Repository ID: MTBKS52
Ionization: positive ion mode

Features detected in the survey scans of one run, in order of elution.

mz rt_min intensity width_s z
112.961 0.09 8.6e0 5 -
117.942 0.13 1.5e1 5 -
101.969 0.13 5.1e0 5 -
140.959 0.14 6.1e0 6 -
111.022 0.15 8.9e0 4 -
159.969 0.16 1.1e1 9 -
140.993 0.16 9.1e0 4 -
146.960 0.16 7.7e0 4 -
130.974 0.17 3.0e1 3 -
135.945 0.17 1.8e1 3 -
185.991 0.20 2.3e1 15 -
195.918 0.20 8.1e0 6 -
163.943 0.20 6.1e0 4 -
107.075 0.21 1.0e1 5 -
143.967 0.22 2.8e1 4 -
115.965 0.22 6.1e0 5 -
130.970 0.24 2.9e1 6 -
135.944 0.24 1.0e1 2 -
182.985 0.26 1.4e1 6 -
145.938 0.28 2.1e1 4 -
201.013 0.28 1.7e1 5 -
263.880 0.28 6.1e0 4 -
149.954 0.29 5.1e0 6 -
128.958 0.30 2.8e1 7 -
117.941 0.30 2.0e1 7 -
186.960 0.32 2.5e1 6 -
101.963 0.32 5.1e0 3 -
100.513 0.33 4.1e0 5 -
145.940 0.35 2.5e1 5 -
155.009 0.35 2.4e1 5 -
160.994 0.35 1.3e1 7 -
118.945 0.36 1.5e1 4 -
201.009 0.36 1.5e1 5 -
140.966 0.38 8.2e0 4 -
139.996 0.41 5.6e0 6 -
258.882 0.41 9.1e0 4 -
107.954 0.41 7.1e0 4 -
163.943 0.41 6.1e0 3 -
185.989 0.42 1.7e1 10 -
111.031 0.42 6.1e0 4 -
118.948 0.44 1.2e1 16 -
112.960 0.44 7.1e0 3 -
128.956 0.45 2.8e1 7 -
182.977 0.45 1.3e1 3 -
111.972 0.47 6.1e0 3 -
156.974 0.47 9.1e0 4 -
304.895 0.47 6.5e0 6 -
102.092 0.49 1.9e1 4 -
139.970 0.49 1.5e1 7 -
112.964 0.49 7.8e0 5 -
143.965 0.50 2.9e1 4 -
107.070 0.50 6.1e0 10 -
142.964 0.51 1.6e1 3 -
145.934 0.51 1.6e1 8 -
149.956 0.53 6.1e0 5 -
155.006 0.54 3.1e1 16 -
115.965 0.57 8.1e0 5 -
158.968 0.57 4.4e1 7 -
135.949 0.57 1.8e1 4 -
201.018 0.57 1.6e1 3 -
114.972 0.58 1.4e1 4 -
130.971 0.59 2.6e1 20 -
135.952 0.59 1.7e1 8 -
111.972 0.59 8.1e0 5 -
220.050 0.59 6.1e0 5 -
102.096 0.60 2.4e1 8 -
160.994 0.60 7.1e0 3 -
112.962 0.60 5.4e0 6 -
139.974 0.61 2.1e1 5 -
101.975 0.61 5.9e0 3 -
117.938 0.63 1.8e1 8 -
115.969 0.64 7.5e0 2 -
160.989 0.65 1.3e1 4 -
100.509 0.65 4.1e0 3 -
118.944 0.66 1.4e1 4 -
146.171 0.68 4.1e1 6 -
139.966 0.68 1.4e1 3 -
614.872 0.70 3.5e1 4 -
754.857 0.70 2.5e1 2 -
871.799 0.70 2.4e1 2 -
191.092 0.70 9.1e0 3 -
171.073 0.71 3.9e1 3 -
757.842 0.71 2.9e1 2 -
367.882 0.71 2.5e1 3 -
330.859 0.72 4.3e1 3 -
611.888 0.72 3.0e1 3 -
152.043 0.72 2.7e1 4 -
110.269 0.72 2.2e1 3 -
727.850 0.72 1.9e1 2 -
227.992 0.72 1.4e1 4 -
598.793 0.72 1.3e1 4 -
942.774 0.72 1.2e1 3 -
262.875 0.72 1.1e1 3 -
105.007 0.73 2.6e1 4 -
399.843 0.73 1.7e1 3 -
149.959 0.74 2.3e1 4 -
175.053 0.74 1.2e1 4 -
1150.417 0.80 4.2e1 2 -
103.068 0.86 7.1e0 2 -
329.003 0.87 1.5e1 4 -
